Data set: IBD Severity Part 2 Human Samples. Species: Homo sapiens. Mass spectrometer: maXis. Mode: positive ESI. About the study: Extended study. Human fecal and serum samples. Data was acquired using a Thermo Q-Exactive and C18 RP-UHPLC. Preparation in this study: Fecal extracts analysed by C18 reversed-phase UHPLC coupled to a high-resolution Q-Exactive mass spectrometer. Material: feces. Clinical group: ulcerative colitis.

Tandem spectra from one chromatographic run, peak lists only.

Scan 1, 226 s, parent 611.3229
611.323,1.000
608.317,0.243
609.322,0.211
608.815,0.126
608.167,0.083
133.081,0.065
303.168,0.064
590.251,0.063
609.233,0.061
608.242,0.059
264.099,0.053
86.095,0.052
377.117,0.051
221.126,0.050
180.098,0.050
325.139,0.049
518.094,0.047
248.112,0.045
393.198,0.044
299.136,0.043
510.173,0.043
81.031,0.042
369.115,0.039
432.117,0.039
472.131,0.039
175.100,0.039
431.178,0.038
466.232,0.038
565.301,0.038
564.233,0.037
491.184,0.036
554.949,0.036
578.187,0.036
219.114,0.035
247.112,0.035
344.167,0.035

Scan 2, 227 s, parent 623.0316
623.031,1.000
540.006,0.910
477.991,0.371
558.016,0.297
475.996,0.188
455.987,0.164
393.968,0.154
541.009,0.148
331.951,0.091
415.971,0.088
269.935,0.058
413.977,0.058
351.958,0.051
289.942,0.045
476.993,0.043
457.985,0.041

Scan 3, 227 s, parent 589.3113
589.310,1.000
586.302,0.122
587.303,0.094
586.804,0.070
89.059,0.030
133.084,0.029
586.260,0.024
586.177,0.023
313.075,0.022
587.811,0.019
215.138,0.018
263.142,0.018
587.158,0.018
465.113,0.017
296.160,0.017
436.135,0.016
173.075,0.016
229.153,0.016
187.073,0.015
305.159,0.015
302.148,0.015
177.109,0.015
437.234,0.015
490.118,0.014
102.059,0.014
441.196,0.014
137.059,0.014
217.108,0.014
464.215,0.014
461.141,0.013
477.692,0.013
526.213,0.013
303.168,0.013
386.118,0.012
338.176,0.012
179.096,0.012

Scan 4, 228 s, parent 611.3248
611.324,1.000
608.318,0.250
609.325,0.150
608.819,0.148
133.083,0.144
592.212,0.064
609.213,0.061
608.197,0.058
303.172,0.045
86.094,0.045
120.081,0.044
609.180,0.042
526.222,0.041
569.140,0.039
608.735,0.037
243.126,0.037
199.092,0.035
576.191,0.035
577.134,0.035
375.206,0.034
70.064,0.033
593.142,0.032
177.109,0.031
593.240,0.030
609.819,0.030
199.179,0.029
595.247,0.029
146.091,0.028
503.445,0.028
197.129,0.028
557.163,0.028
82.034,0.026
398.134,0.026
480.117,0.026
327.201,0.025
338.089,0.025

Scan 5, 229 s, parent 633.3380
633.338,1.000
319.165,0.159
630.330,0.123
493.209,0.093
630.253,0.088
631.328,0.082
86.096,0.081
137.056,0.079
631.140,0.074
630.852,0.073
630.816,0.066
70.063,0.062
614.158,0.058
466.236,0.057
177.107,0.057
631.829,0.056
247.107,0.055
129.099,0.051
306.165,0.050
133.085,0.049
181.118,0.049
291.171,0.049
132.100,0.047
261.130,0.046
430.220,0.046
631.224,0.046
577.206,0.045
610.261,0.045
252.141,0.044
622.366,0.044
263.103,0.043
300.154,0.043
304.170,0.042
517.118,0.042
483.123,0.041
509.211,0.041

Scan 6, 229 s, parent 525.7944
510.289,1.000
379.150,0.125
159.074,0.102
511.286,0.102
523.169,0.100
523.208,0.099
523.276,0.099
522.169,0.095
524.113,0.092
159.115,0.088
524.157,0.082
205.115,0.078
523.247,0.077
507.164,0.074
120.082,0.073
229.150,0.072
437.233,0.072
492.756,0.072
524.266,0.072
412.316,0.070
287.076,0.069
368.099,0.066
349.153,0.064
302.158,0.062
333.142,0.062
512.278,0.062
216.101,0.061
477.116,0.061
503.102,0.061
514.559,0.060
440.179,0.058
177.113,0.056
341.153,0.055
430.326,0.055
273.160,0.053
403.357,0.053

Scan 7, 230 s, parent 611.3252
611.325,1.000
608.314,0.123
608.816,0.106
609.324,0.083
157.131,0.062
609.822,0.051
341.215,0.046
327.237,0.040
133.089,0.038
375.206,0.031
303.170,0.031
242.151,0.029
608.231,0.029
86.096,0.026
343.165,0.026
609.262,0.025
375.115,0.024
563.281,0.022
609.197,0.022
355.235,0.022
263.133,0.021
454.322,0.020
554.211,0.020
325.154,0.019
462.201,0.019
331.174,0.019
352.121,0.019
492.230,0.019
525.291,0.019
264.161,0.019
49.987,0.018
287.156,0.018
403.054,0.018
177.109,0.018
467.230,0.018
533.153,0.018

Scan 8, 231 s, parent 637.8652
227.173,1.000
199.180,0.735
326.242,0.717
634.344,0.519
634.847,0.500
635.346,0.208
425.313,0.201
327.247,0.198
588.375,0.177
489.303,0.167
86.094,0.157
199.142,0.152
425.714,0.151
171.149,0.144
344.182,0.137
637.862,0.134
228.175,0.132
136.076,0.132
390.243,0.129
281.222,0.126
312.227,0.109
72.079,0.099
426.219,0.090
560.382,0.089
397.319,0.084
636.240,0.083
303.176,0.080
213.159,0.078
636.338,0.077
525.287,0.075
263.142,0.066
200.182,0.058
635.859,0.056
426.317,0.056
589.376,0.054
590.315,0.053

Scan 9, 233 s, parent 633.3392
633.338,1.000
630.327,0.342
133.083,0.166
177.111,0.166
631.324,0.137
631.237,0.113
630.828,0.091
311.081,0.084
333.067,0.078
630.224,0.076
326.242,0.074
478.110,0.074
89.057,0.068
175.121,0.068
484.182,0.068
283.178,0.066
195.120,0.062
200.137,0.058
227.176,0.057
319.159,0.051
215.141,0.050
212.144,0.047
506.204,0.047
619.213,0.047
328.152,0.047
349.157,0.047
409.199,0.047
159.093,0.045
327.205,0.045
580.565,0.045
465.289,0.045
584.269,0.045
451.192,0.044
523.276,0.043
537.151,0.043
546.071,0.043

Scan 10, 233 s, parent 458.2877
414.299,1.000
458.290,0.677
415.304,0.269
396.288,0.116
120.079,0.072
416.307,0.057
369.102,0.049
180.100,0.048
325.060,0.048
253.083,0.044
355.288,0.043
150.058,0.042
225.043,0.041
155.010,0.039
282.079,0.038
150.128,0.038
163.034,0.037
281.069,0.037
387.042,0.035
273.160,0.034
86.096,0.034
135.044,0.034
207.030,0.034
72.080,0.033
281.106,0.032
371.218,0.032
263.051,0.032
456.174,0.032
353.217,0.031
369.063,0.031
138.091,0.030
276.173,0.030
250.107,0.030

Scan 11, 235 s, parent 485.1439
207.031,1.000
137.059,0.834
189.022,0.834
153.016,0.606
225.041,0.581
345.142,0.304
168.061,0.164
339.088,0.164
163.073,0.139
325.069,0.113
195.030,0.106
288.092,0.102
110.065,0.092
208.035,0.091
120.079,0.086
161.055,0.086
299.059,0.084
163.035,0.075
138.061,0.074
189.051,0.072
307.060,0.069
230.050,0.064
237.059,0.063
269.078,0.062
297.067,0.062
180.100,0.061
165.017,0.060
350.148,0.060
248.096,0.058
154.021,0.057
271.062,0.057
108.050,0.056
131.048,0.053
299.113,0.052
106.063,0.050
224.091,0.050

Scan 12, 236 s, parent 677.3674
677.363,1.000
674.354,0.230
674.851,0.151
675.355,0.112
674.294,0.070
675.857,0.059
675.224,0.057
133.082,0.051
674.216,0.038
217.112,0.035
331.174,0.034
547.159,0.031
667.381,0.031
553.183,0.030
333.064,0.030
660.385,0.030
655.356,0.028
666.895,0.028
675.282,0.028
86.095,0.028
325.143,0.027
481.280,0.027
392.176,0.027
289.131,0.026
492.747,0.026
415.256,0.026
429.166,0.026
437.241,0.026
509.234,0.026
577.305,0.026
657.224,0.026
225.124,0.024

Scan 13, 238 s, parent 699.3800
699.379,1.000
133.084,0.131
697.365,0.112
696.870,0.090
696.368,0.087
249.117,0.049
453.101,0.046
697.245,0.044
644.009,0.043
325.183,0.042
116.069,0.041
303.177,0.041
612.176,0.040
450.072,0.040
434.080,0.037
304.181,0.035
676.810,0.035
686.183,0.035

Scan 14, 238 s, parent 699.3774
699.379,1.000
696.369,0.234
697.375,0.107
644.023,0.085
300.186,0.060
696.291,0.056
697.222,0.056
526.284,0.055
696.857,0.050
318.177,0.049
89.059,0.048
682.249,0.046
187.107,0.044
688.389,0.042
488.078,0.041
534.159,0.041
169.094,0.040
670.711,0.040
697.266,0.040
601.782,0.038
581.146,0.038
697.871,0.038
228.124,0.037
687.210,0.037
301.197,0.036
579.119,0.035
86.094,0.034
689.888,0.034
683.277,0.034
233.142,0.033
468.245,0.033

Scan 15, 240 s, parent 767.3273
439.186,1.000
559.209,0.436
560.211,0.164
765.415,0.162
323.095,0.155
422.160,0.147
440.191,0.134
121.029,0.116
437.171,0.112
417.156,0.085
86.096,0.080
325.103,0.079
421.173,0.078
764.397,0.073
315.133,0.068
316.134,0.066
277.221,0.058
312.056,0.055
441.204,0.055
263.135,0.054
247.090,0.053
517.072,0.052
476.213,0.051
167.068,0.050
751.255,0.049
381.100,0.048
181.100,0.048
185.131,0.047
359.073,0.047
557.196,0.045
765.266,0.045
298.112,0.045
659.196,0.045
181.068,0.044
353.100,0.043
469.183,0.043

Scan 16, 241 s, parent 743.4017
303.170,1.000
442.195,0.216
743.409,0.155
304.169,0.132
443.200,0.121
180.100,0.091
317.111,0.083
740.392,0.081
305.177,0.070
607.268,0.066
741.398,0.047
449.122,0.037
229.152,0.036
618.835,0.036
740.306,0.035
741.231,0.034
454.199,0.030
625.764,0.030
629.368,0.028
608.272,0.028
177.109,0.026
265.067,0.026
741.834,0.025
738.811,0.025
740.916,0.025
246.111,0.024
506.186,0.024
662.088,0.023
463.187,0.023
492.115,0.022

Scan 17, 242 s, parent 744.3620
303.169,1.000
180.101,0.568
304.172,0.277
317.111,0.162
181.103,0.102
442.195,0.084
443.195,0.055
607.282,0.054
318.113,0.050
444.210,0.044
426.236,0.034
124.072,0.032
133.082,0.029
741.384,0.026
740.900,0.025
129.097,0.024
742.310,0.024
305.118,0.023
466.263,0.023
177.113,0.021
454.132,0.021
525.583,0.020
577.226,0.019
302.159,0.019
263.139,0.018
359.166,0.018
481.258,0.018
86.094,0.018
369.215,0.018
491.194,0.018
554.224,0.017
229.158,0.017
233.145,0.016
305.172,0.016
363.128,0.016
444.127,0.016

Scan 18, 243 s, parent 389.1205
311.091,1.000
149.058,0.665
161.057,0.491
181.047,0.441
371.112,0.264
121.063,0.258
328.092,0.244
135.040,0.210
296.067,0.172
268.075,0.153
177.018,0.137
339.088,0.131
205.046,0.126
195.062,0.121
150.064,0.115
107.047,0.105
137.058,0.105
163.036,0.104
283.093,0.104
164.038,0.103
223.069,0.100
310.084,0.099
244.094,0.096
329.091,0.094
225.084,0.093
70.064,0.091
103.051,0.091
269.082,0.089
265.086,0.087
312.088,0.085
372.116,0.085
125.075,0.080
253.084,0.080
133.029,0.079
297.065,0.078
313.073,0.078

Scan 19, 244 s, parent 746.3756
303.169,1.000
180.100,0.670
304.170,0.228
317.114,0.108
444.206,0.089
181.104,0.082
743.406,0.052
454.193,0.048
743.909,0.042
124.075,0.036
133.086,0.034
744.410,0.034
746.375,0.033
229.155,0.027
427.239,0.027
302.163,0.027
453.196,0.025
319.135,0.025
318.116,0.024
452.189,0.023
743.238,0.022
471.190,0.020
199.181,0.019
215.142,0.019
587.253,0.019
283.104,0.018
426.246,0.018
549.268,0.017
72.080,0.017
89.060,0.016
177.107,0.016
125.077,0.016
312.028,0.016
521.196,0.016
375.153,0.015
615.825,0.015

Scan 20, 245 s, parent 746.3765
180.101,1.000
303.169,0.807
304.171,0.227
317.112,0.142
305.183,0.141
442.193,0.093
181.104,0.081
444.212,0.074
454.192,0.043
746.381,0.040
124.075,0.037
443.205,0.036
744.248,0.029
455.183,0.028
744.328,0.026
744.365,0.026
318.119,0.025
445.210,0.025
452.183,0.024
303.102,0.022
743.405,0.022
426.243,0.022
744.414,0.022
215.136,0.021
526.191,0.021
182.106,0.021
306.192,0.021
508.067,0.020
743.334,0.020
364.088,0.019
295.160,0.019
229.154,0.019
299.121,0.018
609.277,0.018
314.148,0.018
507.071,0.017

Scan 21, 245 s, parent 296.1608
124.074,1.000
110.059,0.499
234.034,0.385
125.081,0.301
285.163,0.286
248.033,0.274
164.070,0.204
220.037,0.172
153.017,0.151
210.017,0.135
212.132,0.130
175.014,0.122
286.164,0.121
79.052,0.109
149.027,0.106
106.064,0.102
211.033,0.101
253.129,0.101
135.041,0.096
107.048,0.093
283.139,0.093
213.052,0.092
270.144,0.091
211.119,0.090
131.048,0.089
240.050,0.089
192.008,0.086
102.047,0.083
225.031,0.083
162.023,0.083
243.041,0.083
148.043,0.080
165.018,0.080
221.013,0.080
263.037,0.078
287.008,0.078

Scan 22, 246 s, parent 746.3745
180.101,1.000
303.169,0.446
181.104,0.131
442.199,0.122
317.112,0.115
304.174,0.111
305.185,0.088
443.209,0.032
746.377,0.030
318.116,0.025
159.089,0.019
445.208,0.019
705.972,0.017
306.189,0.016
138.090,0.015
743.332,0.015
444.214,0.014
626.183,0.014
485.198,0.013
602.247,0.013
609.274,0.013
593.334,0.013
436.183,0.013
454.193,0.013
555.194,0.013
467.140,0.012
355.226,0.012
609.313,0.012
743.267,0.012
201.058,0.012
629.279,0.012
205.093,0.012
573.145,0.012
653.133,0.012
744.338,0.012
248.145,0.011

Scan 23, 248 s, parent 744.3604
180.100,1.000
303.169,0.833
317.111,0.249
304.170,0.176
181.105,0.156
442.199,0.107
305.182,0.099
301.155,0.076
318.118,0.072
429.255,0.047
744.350,0.043
452.185,0.042
741.375,0.035
159.086,0.033
305.112,0.027
101.070,0.027
609.287,0.026
593.345,0.026
185.160,0.025
454.190,0.024
428.243,0.023
631.267,0.023
444.213,0.022
671.255,0.022
138.058,0.021
650.784,0.020
742.289,0.020
742.334,0.020
325.140,0.020
299.101,0.019
653.582,0.019
244.136,0.019
648.252,0.019
124.073,0.019
220.053,0.019
315.192,0.019

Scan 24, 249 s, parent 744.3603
303.169,1.000
180.101,0.937
304.174,0.191
317.110,0.182
442.200,0.092
444.218,0.086
301.162,0.064
428.255,0.051
181.108,0.046
525.067,0.042
507.063,0.042
742.325,0.041
86.095,0.040
606.728,0.037
744.353,0.036
300.172,0.034
661.118,0.033
391.658,0.032
349.091,0.032
493.162,0.032
201.121,0.031
452.177,0.031
649.080,0.031
741.338,0.031
447.695,0.030
129.050,0.030
429.258,0.030
492.132,0.030
598.297,0.029
275.093,0.029
368.159,0.029
420.152,0.029
205.097,0.029
470.110,0.029
508.103,0.029
687.215,0.028

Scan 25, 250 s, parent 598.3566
470.264,1.000
345.179,0.577
595.347,0.542
471.267,0.307
596.351,0.234
346.181,0.141
472.270,0.057
344.170,0.042
166.085,0.027
126.090,0.026
347.185,0.024
303.168,0.016
180.101,0.015
343.166,0.010

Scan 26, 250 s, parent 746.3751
303.169,1.000
180.100,0.667
304.171,0.227
444.210,0.101
181.104,0.058
305.179,0.038
445.211,0.023
746.372,0.021
124.076,0.020
317.109,0.020
182.109,0.014
591.323,0.013
743.283,0.013
593.337,0.012
138.087,0.012
301.150,0.011

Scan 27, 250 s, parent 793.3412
793.341,1.000
465.124,0.050
180.102,0.048
447.107,0.037
585.228,0.030
791.340,0.026
791.252,0.026
177.054,0.024
668.614,0.022
325.199,0.021
609.692,0.021
791.301,0.020
81.033,0.020
301.110,0.020
355.142,0.020
419.113,0.020
776.244,0.020
647.748,0.020
293.138,0.019
635.265,0.019
659.312,0.019
427.707,0.018

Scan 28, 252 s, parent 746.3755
180.100,1.000
303.169,0.692
304.175,0.136
305.185,0.120
181.104,0.110
442.198,0.108
317.115,0.102
444.214,0.068
746.376,0.042
124.074,0.035
318.119,0.034
120.080,0.025
182.104,0.024
443.200,0.022
70.062,0.021
202.088,0.019
281.078,0.019
181.081,0.019
319.123,0.018
743.074,0.017
156.076,0.015
306.182,0.015
197.129,0.015
483.185,0.014
138.097,0.014
349.200,0.013
264.141,0.013
445.203,0.013
166.061,0.012
177.051,0.012
437.230,0.012
446.170,0.012
587.570,0.012
231.154,0.012
743.236,0.012
741.272,0.012

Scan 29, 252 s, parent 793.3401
793.345,1.000
585.220,0.127
791.317,0.101
180.104,0.085
790.298,0.073
790.413,0.061
430.335,0.061
618.689,0.060
79.052,0.059
304.090,0.056
604.258,0.054
666.064,0.054
566.272,0.053
781.284,0.052
486.166,0.051
338.078,0.049
785.716,0.049
790.358,0.049

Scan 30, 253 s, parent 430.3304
430.332,1.000
128.070,0.479
161.131,0.126
273.224,0.078
255.208,0.063
107.083,0.062
140.106,0.056
110.059,0.050
180.100,0.049
100.074,0.049
83.083,0.044
166.085,0.044
91.055,0.038
183.124,0.037
81.032,0.035
151.077,0.032
129.076,0.030
412.323,0.030
220.105,0.029
347.130,0.026
240.064,0.024
207.146,0.023
210.152,0.023
138.091,0.023
154.122,0.023
224.081,0.023
199.149,0.022
243.080,0.022
235.149,0.022
147.119,0.021
229.087,0.021
295.131,0.021
221.004,0.020
267.082,0.020
274.214,0.020

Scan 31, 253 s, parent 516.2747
516.276,1.000
396.326,0.347
397.329,0.122
180.103,0.031
398.334,0.014
124.075,0.013
181.102,0.011
135.119,0.011
130.084,0.011
424.131,0.010
268.053,0.010
491.070,0.010
134.099,0.010
110.069,0.010
192.015,0.010
514.263,0.010
211.146,0.009
252.128,0.009
451.122,0.009
113.045,0.009
397.260,0.009
344.149,0.009
395.092,0.008
179.151,0.008
514.227,0.008
418.303,0.008
513.226,0.008
256.083,0.008
435.310,0.008

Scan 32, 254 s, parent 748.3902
180.100,1.000
305.184,0.206
303.167,0.181
444.216,0.139
181.101,0.047
443.199,0.040
306.190,0.034
746.247,0.030
746.328,0.030
515.279,0.029
86.098,0.029
489.116,0.027
745.273,0.027
529.240,0.027
412.070,0.025
317.111,0.025
101.069,0.024
439.114,0.024
315.165,0.024
343.229,0.024
618.675,0.024
401.182,0.023
645.637,0.023
718.753,0.023
127.042,0.023
301.158,0.023
358.159,0.023
181.048,0.022
445.210,0.022
687.143,0.022

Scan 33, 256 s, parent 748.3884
180.101,1.000
305.186,0.136
303.167,0.134
301.152,0.130
745.334,0.097
746.304,0.097
444.214,0.088
181.103,0.084
320.137,0.076
745.283,0.075
129.051,0.067
124.077,0.065
745.215,0.059
121.090,0.058
361.137,0.057
136.077,0.053
343.175,0.053
445.216,0.052
593.326,0.049
448.683,0.046
327.134,0.045
225.118,0.044
304.172,0.044

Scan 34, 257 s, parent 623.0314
623.031,1.000
540.007,0.843
477.987,0.327
558.018,0.297
475.994,0.201
393.970,0.166
455.988,0.142
413.978,0.119
415.972,0.116
541.007,0.097
331.954,0.092
351.955,0.070
292.922,0.043
289.944,0.042
290.925,0.040
333.949,0.039
291.937,0.038
466.238,0.037
478.980,0.036

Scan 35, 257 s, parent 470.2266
345.142,1.000
346.145,0.215
335.236,0.149
353.244,0.137
451.211,0.106
124.075,0.096
209.132,0.062
166.084,0.061
253.162,0.057
180.101,0.057
229.152,0.055
197.127,0.053
123.081,0.053
95.085,0.051
160.078,0.051
232.093,0.051
317.226,0.050
336.250,0.050
199.149,0.048
283.089,0.048
244.110,0.047
335.142,0.047
347.141,0.047
293.192,0.046
231.064,0.045
145.098,0.044
175.106,0.043
163.038,0.042
217.159,0.041
157.101,0.040
135.078,0.039
200.157,0.039
120.080,0.039
247.093,0.039
311.150,0.039
181.101,0.037

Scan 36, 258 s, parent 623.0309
623.032,1.000
540.007,0.869
477.989,0.285
558.017,0.255
475.990,0.171
415.970,0.165
455.991,0.136
393.969,0.132
413.977,0.130
541.008,0.089
289.943,0.068
351.960,0.055
331.949,0.050
466.228,0.047
457.979,0.044

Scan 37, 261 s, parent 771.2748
771.276,1.000
648.207,0.537
209.127,0.451
351.086,0.432
235.107,0.368
330.096,0.367
121.027,0.319
325.107,0.288
649.211,0.164
352.088,0.152
453.168,0.148
647.201,0.146
236.111,0.115
326.108,0.114
331.100,0.104
328.082,0.093
769.274,0.092
192.105,0.085
427.182,0.083
358.090,0.077
454.170,0.077
210.132,0.076
650.213,0.073
122.032,0.070
753.261,0.063
303.169,0.063
507.168,0.062
768.331,0.062
560.216,0.057
629.195,0.052
307.097,0.049
329.083,0.049
646.182,0.045
533.227,0.045
769.330,0.044
193.103,0.043

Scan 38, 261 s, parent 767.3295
235.106,1.000
209.127,0.638
325.105,0.638
351.084,0.617
236.112,0.317
121.027,0.261
559.205,0.256
767.324,0.254
648.212,0.218
330.097,0.214
352.089,0.205
326.110,0.138
647.303,0.137
533.228,0.122
192.103,0.100
453.171,0.100
293.078,0.098
647.203,0.095
358.087,0.094
646.187,0.080
560.201,0.067
210.126,0.060
427.186,0.058
517.087,0.057
331.099,0.056
413.237,0.056
753.267,0.055
413.196,0.051
534.231,0.051
302.151,0.050
735.259,0.050
122.029,0.048
303.165,0.043
163.073,0.042
193.107,0.042
307.086,0.042

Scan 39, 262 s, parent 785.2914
785.290,1.000
661.217,0.286
662.227,0.142
663.239,0.090
229.154,0.076
717.235,0.072
482.139,0.064
137.058,0.063
660.217,0.061
701.308,0.059
328.695,0.055
136.073,0.052
141.092,0.052
637.244,0.051
382.181,0.049

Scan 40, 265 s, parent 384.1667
121.027,1.000
308.069,0.219
365.312,0.105
351.087,0.094
325.107,0.082
348.288,0.075
115.084,0.068
119.085,0.055
333.230,0.055
274.108,0.054
366.321,0.054
152.046,0.053
352.099,0.053
348.259,0.050
246.129,0.049
215.105,0.048
